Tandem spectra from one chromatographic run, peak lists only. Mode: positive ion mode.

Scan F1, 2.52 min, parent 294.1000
{"moz": [132.102,133.098,160.086,161.044,247.127,248.122],
 "intensity": [192,82,999,623,70,103]}

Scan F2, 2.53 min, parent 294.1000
{"moz": [132.082,133.103,160.099,161.066,247.141,248.126],
 "intensity": [176,93,999,712,72,102]}

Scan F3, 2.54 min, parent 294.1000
{"moz": [132.058,133.099,160.065,161.046,247.145,248.107],
 "intensity": [170,100,999,734,65,117]}

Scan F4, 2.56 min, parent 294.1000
{"moz": [132.074,133.061,160.078,161.047,247.122,248.135],
 "intensity": [178,59,999,531,69,75]}

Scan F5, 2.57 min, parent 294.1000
{"moz": [132.084,133.082,160.024,161.047,247.068,248.135],
 "intensity": [179,99,999,754,61,117]}

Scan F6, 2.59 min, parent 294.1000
{"moz": [132.110,133.107,160.121,161.081,247.164,248.172],
 "intensity": [187,103,999,764,60,128]}

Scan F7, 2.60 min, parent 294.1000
{"moz": [132.089,133.088,160.082,161.031,247.122,248.109],
 "intensity": [172,87,999,618,67,98]}

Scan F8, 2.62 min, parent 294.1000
{"moz": [132.128,133.084,160.081,161.057,247.179,248.176],
 "intensity": [163,91,999,640,69,89]}

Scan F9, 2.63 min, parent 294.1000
{"moz": [132.085,133.106,160.052,161.031,247.155,248.157],
 "intensity": [154,80,999,660,61,115]}

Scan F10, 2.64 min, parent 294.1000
{"moz": [132.091,133.093,160.047,161.069,247.128,248.148],
 "intensity": [187,87,999,665,70,107]}

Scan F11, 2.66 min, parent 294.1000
{"moz": [132.092,133.099,160.094,161.059,247.124,248.111],
 "intensity": [172,87,999,641,67,108]}

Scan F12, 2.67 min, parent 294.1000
{"moz": [132.074,133.085,160.054,161.034,247.105,248.132],
 "intensity": [178,97,999,731,58,120]}

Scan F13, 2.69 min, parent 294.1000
{"moz": [132.105,133.094,160.092,161.078,247.151,248.159],
 "intensity": [175,99,999,746,67,106]}

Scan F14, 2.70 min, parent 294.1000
{"moz": [132.097,133.088,160.111,161.057,247.097,248.170],
 "intensity": [185,90,999,716,69,118]}

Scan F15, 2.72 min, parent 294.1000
{"moz": [132.112,133.121,160.109,161.079,247.157,248.178],
 "intensity": [194,73,999,563,69,90]}

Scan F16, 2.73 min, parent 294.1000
{"moz": [132.072,133.076,160.035,161.032,247.118,248.099],
 "intensity": [179,68,999,530,83,94]}

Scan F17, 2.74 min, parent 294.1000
{"moz": [132.103,133.119,160.072,161.062,247.162,248.136],
 "intensity": [169,74,999,630,65,87]}

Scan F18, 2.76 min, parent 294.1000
{"moz": [132.099,133.109,160.085,161.078,247.154,248.161],
 "intensity": [162,82,999,660,70,104]}

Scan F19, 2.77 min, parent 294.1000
{"moz": [132.068,133.102,160.096,161.029,247.102,248.124],
 "intensity": [180,87,999,708,63,107]}

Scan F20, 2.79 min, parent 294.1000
{"moz": [132.139,133.120,160.146,161.104,247.202,248.195],
 "intensity": [174,68,999,588,71,82]}

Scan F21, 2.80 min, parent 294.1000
{"moz": [132.118,133.107,160.070,161.069,247.125,248.175],
 "intensity": [160,71,999,541,66,75]}

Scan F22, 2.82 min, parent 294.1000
{"moz": [132.086,133.102,160.073,161.037,247.118,248.151],
 "intensity": [184,114,999,806,59,129]}

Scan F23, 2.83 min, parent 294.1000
{"moz": [132.098,133.099,160.098,161.067,247.131,248.162],
 "intensity": [172,81,999,660,75,114]}

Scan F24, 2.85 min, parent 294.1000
{"moz": [132.134,133.167,160.140,161.103,247.186,248.199],
 "intensity": [185,94,999,766,72,124]}

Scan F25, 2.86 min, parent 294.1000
{"moz": [132.116,133.120,160.110,161.047,247.115,248.108],
 "intensity": [173,92,999,692,65,119]}

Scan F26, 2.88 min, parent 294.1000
{"moz": [132.100,133.097,160.073,161.065,247.118,248.132],
 "intensity": [189,66,999,577,71,94]}

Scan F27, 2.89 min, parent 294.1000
{"moz": [132.081,133.078,160.089,161.088,247.135,248.128],
 "intensity": [159,82,999,696,76,102]}

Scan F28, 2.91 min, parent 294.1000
{"moz": [132.148,133.111,160.150,161.096,247.172,248.162],
 "intensity": [176,92,999,742,62,118]}

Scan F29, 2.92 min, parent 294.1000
{"moz": [132.121,133.114,160.112,161.075,247.159,248.155],
 "intensity": [172,50,999,399,90,61]}

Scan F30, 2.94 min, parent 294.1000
{"moz": [132.108,133.099,160.065,161.070,247.124,248.143],
 "intensity": [190,106,999,860,60,140]}

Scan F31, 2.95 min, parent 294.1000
{"moz": [132.076,133.069,160.078,161.057,247.111,248.166],
 "intensity": [188,69,999,635,82,93]}

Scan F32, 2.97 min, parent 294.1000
{"moz": [132.114,133.124,160.102,161.091,247.182,248.190],
 "intensity": [170,67,999,443,80,74]}

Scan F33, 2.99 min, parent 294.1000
{"moz": [132.064,133.046,160.061,161.038,247.110,248.110],
 "intensity": [177,76,999,627,71,89]}

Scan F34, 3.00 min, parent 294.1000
{"moz": [132.086,133.092,160.070,161.048,247.135,248.143],
 "intensity": [180,78,999,639,66,104]}

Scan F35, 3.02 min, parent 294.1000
{"moz": [132.128,133.131,160.116,161.081,247.153,248.205],
 "intensity": [174,87,999,741,59,121]}

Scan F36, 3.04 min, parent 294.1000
{"moz": [132.071,133.063,160.040,161.037,247.115,248.100],
 "intensity": [183,103,999,838,57,116]}

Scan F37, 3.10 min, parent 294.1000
{"moz": [132.109,133.072,160.073,161.068,247.146,248.169],
 "intensity": [191,90,999,780,69,109]}

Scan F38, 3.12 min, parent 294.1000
{"moz": [132.093,133.101,160.128,161.078,247.168,248.156],
 "intensity": [182,67,999,580,66,96]}

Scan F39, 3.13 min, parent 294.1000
{"moz": [132.105,133.123,160.100,161.079,247.168,248.141],
 "intensity": [174,68,999,519,82,84]}

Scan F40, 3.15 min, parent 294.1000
{"moz": [132.090,133.092,160.074,161.053,247.152,248.114],
 "intensity": [164,59,999,465,88,66]}

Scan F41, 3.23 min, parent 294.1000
{"moz": [132.091,133.091,160.097,161.070,247.128,248.116],
 "intensity": [174,107,999,805,80,125]}

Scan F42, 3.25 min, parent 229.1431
{"moz": [111.140,124.139,129.103,142.121,147.102,170.172,193.126,211.163],
 "intensity": [60,41,367,367,431,51,130,999]}

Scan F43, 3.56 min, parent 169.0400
{"moz": [126.049,141.025,151.101,152.032],
 "intensity": [113,999,64,400]}

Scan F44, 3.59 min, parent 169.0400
{"moz": [125.916,141.023,142.043,151.142,152.013],
 "intensity": [106,999,37,39,422]}

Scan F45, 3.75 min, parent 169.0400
{"moz": [123.059,125.058,126.112,127.013,141.007,142.026,151.078,151.965],
 "intensity": [39,32,82,41,999,40,120,356]}

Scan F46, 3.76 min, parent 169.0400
{"moz": [126.062,141.084,142.000,151.130,152.047],
 "intensity": [91,999,41,124,363]}

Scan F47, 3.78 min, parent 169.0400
{"moz": [109.104,123.112,125.067,126.122,127.123,136.995,141.018,141.987,151.050,151.957],
 "intensity": [36,51,45,81,55,32,999,34,138,330]}

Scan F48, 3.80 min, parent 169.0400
{"moz": [109.101,123.115,125.074,126.095,127.081,137.119,141.068,142.039,151.095,152.028],
 "intensity": [51,80,53,85,66,51,999,37,194,330]}

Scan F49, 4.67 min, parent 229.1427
{"moz": [83.106,129.100,142.138,147.065,193.129,211.156],
 "intensity": [49,393,111,434,130,999]}

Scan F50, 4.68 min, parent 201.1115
{"moz": [101.131,111.071,129.095,147.107,169.016,183.098],
 "intensity": [38,274,992,76,32,999]}

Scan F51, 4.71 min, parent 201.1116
{"moz": [111.119,129.095,147.098,169.100,183.113],
 "intensity": [312,918,62,43,999]}

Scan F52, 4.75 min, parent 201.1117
{"moz": [101.083,111.124,129.089,147.084,169.112,183.118],
 "intensity": [32,280,980,68,38,999]}

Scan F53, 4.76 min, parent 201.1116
{"moz": [101.121,111.105,129.095,147.089,183.088],
 "intensity": [41,282,987,76,999]}

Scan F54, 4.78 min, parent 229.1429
{"moz": [111.097,129.102,141.169,142.122,147.092,193.114,211.154],
 "intensity": [65,352,43,120,397,103,999]}

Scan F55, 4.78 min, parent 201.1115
{"moz": [111.119,129.099,147.023,183.126],
 "intensity": [299,999,71,966]}

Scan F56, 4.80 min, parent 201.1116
{"moz": [111.061,129.056,147.082,169.010,183.098],
 "intensity": [292,923,71,39,999]}

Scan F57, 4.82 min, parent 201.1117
{"moz": [101.099,111.103,129.086,147.050,169.047,183.101],
 "intensity": [37,291,920,60,37,999]}

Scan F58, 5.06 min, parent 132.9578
{"moz": [73.087,86.105,87.076,88.070,88.965,90.099,91.117,97.030,101.048,105.041,115.066,116.073],
 "intensity": [38,538,564,102,999,45,64,69,153,153,263,34]}

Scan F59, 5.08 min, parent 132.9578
{"moz": [87.107,88.065,88.972,91.080,97.076,101.092,105.092,115.037,116.029],
 "intensity": [500,139,999,60,77,118,173,251,37]}

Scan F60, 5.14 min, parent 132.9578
{"moz": [88.078,89.002,91.080,97.051,101.040,115.028],
 "intensity": [151,999,56,79,113,252]}

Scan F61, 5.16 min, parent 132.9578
{"moz": [73.055,87.083,88.041,88.990,90.016,91.117,97.027,101.046,105.071,115.033],
 "intensity": [52,470,111,999,41,78,84,108,183,270]}

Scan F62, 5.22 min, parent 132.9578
{"moz": [86.118,87.108,88.049,88.993,90.007,91.113,97.078,101.064,105.093,115.056,116.113],
 "intensity": [349,404,121,999,32,74,90,103,214,265,35]}

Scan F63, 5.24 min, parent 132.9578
{"moz": [73.082,87.117,88.077,89.022,97.131,101.076,105.090,115.094],
 "intensity": [31,356,85,999,80,97,183,252]}

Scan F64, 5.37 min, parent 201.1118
{"moz": [101.101,111.138,129.103,147.103,169.051,183.112],
 "intensity": [36,270,968,67,44,999]}

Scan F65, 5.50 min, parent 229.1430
{"moz": [111.074,129.104,141.088,142.096,147.096,193.123,211.158],
 "intensity": [63,366,46,48,433,117,999]}

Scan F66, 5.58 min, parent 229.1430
{"moz": [111.109,129.104,141.136,142.111,147.064,193.121,211.160],
 "intensity": [73,377,46,54,433,131,999]}

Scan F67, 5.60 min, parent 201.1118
{"moz": [101.090,111.057,129.051,147.064,169.009,183.077],
 "intensity": [45,295,936,65,38,999]}

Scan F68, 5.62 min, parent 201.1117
{"moz": [101.073,111.094,129.065,147.060,169.072,183.099],
 "intensity": [43,275,948,64,42,999]}

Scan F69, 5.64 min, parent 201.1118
{"moz": [111.111,129.098,147.113,169.117,183.159],
 "intensity": [306,994,70,34,999]}

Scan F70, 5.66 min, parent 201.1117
{"moz": [101.070,111.068,129.069,147.155,169.068,183.055],
 "intensity": [41,290,999,69,48,992]}

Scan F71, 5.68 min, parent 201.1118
{"moz": [101.091,111.068,129.060,147.025,169.011,183.063],
 "intensity": [42,291,999,75,41,973]}

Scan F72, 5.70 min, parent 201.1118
{"moz": [111.116,129.098,147.056,169.033,183.135],
 "intensity": [308,989,74,45,999]}

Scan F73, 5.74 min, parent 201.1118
{"moz": [101.133,111.117,129.092,147.107,169.114,183.118],
 "intensity": [41,287,969,68,36,999]}

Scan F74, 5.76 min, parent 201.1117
{"moz": [111.084,129.062,147.066,183.083],
 "intensity": [289,926,66,999]}

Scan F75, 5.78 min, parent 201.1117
{"moz": [111.093,129.084,147.065,155.036,169.060,183.094],
 "intensity": [284,974,60,31,39,999]}

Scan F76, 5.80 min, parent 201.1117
{"moz": [101.072,111.102,129.090,147.089,183.095],
 "intensity": [38,268,939,81,999]}

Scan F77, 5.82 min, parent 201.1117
{"moz": [101.122,111.101,129.064,147.055,183.076],
 "intensity": [42,302,983,90,999]}

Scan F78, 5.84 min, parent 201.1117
{"moz": [101.090,111.070,129.067,147.061,183.073],
 "intensity": [46,293,948,74,999]}

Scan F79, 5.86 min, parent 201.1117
{"moz": [101.104,111.090,129.088,147.101,183.081],
 "intensity": [43,299,977,73,999]}

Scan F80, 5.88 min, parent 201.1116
{"moz": [101.072,111.054,129.054,147.062,183.094],
 "intensity": [42,288,999,73,979]}

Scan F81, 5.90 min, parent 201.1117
{"moz": [101.122,111.106,129.089,147.042,183.147],
 "intensity": [34,289,970,73,999]}

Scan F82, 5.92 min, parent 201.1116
{"moz": [111.068,129.054,147.055,183.109],
 "intensity": [299,999,64,985]}

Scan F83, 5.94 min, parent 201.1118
{"moz": [101.067,111.072,129.029,147.073,155.117,183.076],
 "intensity": [36,294,975,71,33,999]}

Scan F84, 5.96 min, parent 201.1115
{"moz": [101.106,111.078,129.044,147.064,183.107],
 "intensity": [42,279,977,60,999]}

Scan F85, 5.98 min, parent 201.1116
{"moz": [111.096,129.077,147.115,183.127],
 "intensity": [290,977,73,999]}

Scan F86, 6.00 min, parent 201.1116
{"moz": [111.133,129.125,147.154,183.133],
 "intensity": [298,999,75,995]}

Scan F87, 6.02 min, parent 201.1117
{"moz": [101.105,111.059,129.050,147.061,165.113,183.088],
 "intensity": [46,303,979,60,31,999]}

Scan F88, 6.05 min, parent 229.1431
{"moz": [101.141,111.117,129.104,141.109,142.117,147.105,193.119,211.153],
 "intensity": [31,70,338,36,32,418,138,999]}

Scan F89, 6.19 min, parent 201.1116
{"moz": [101.072,111.097,129.101,147.038,183.082],
 "intensity": [48,303,999,64,950]}

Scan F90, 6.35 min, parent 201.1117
{"moz": [101.117,111.100,129.104,147.115,183.122],
 "intensity": [44,304,999,65,973]}

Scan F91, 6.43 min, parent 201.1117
{"moz": [101.114,111.106,129.091,147.109,183.099],
 "intensity": [48,292,965,77,999]}

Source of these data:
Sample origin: Homo sapiens
Acquired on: LTQ Orbitrap Velos (Thermo Scientific)
Material: maternal plasma
Data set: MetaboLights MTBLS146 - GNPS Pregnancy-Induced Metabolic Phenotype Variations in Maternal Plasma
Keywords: Homo sapiens
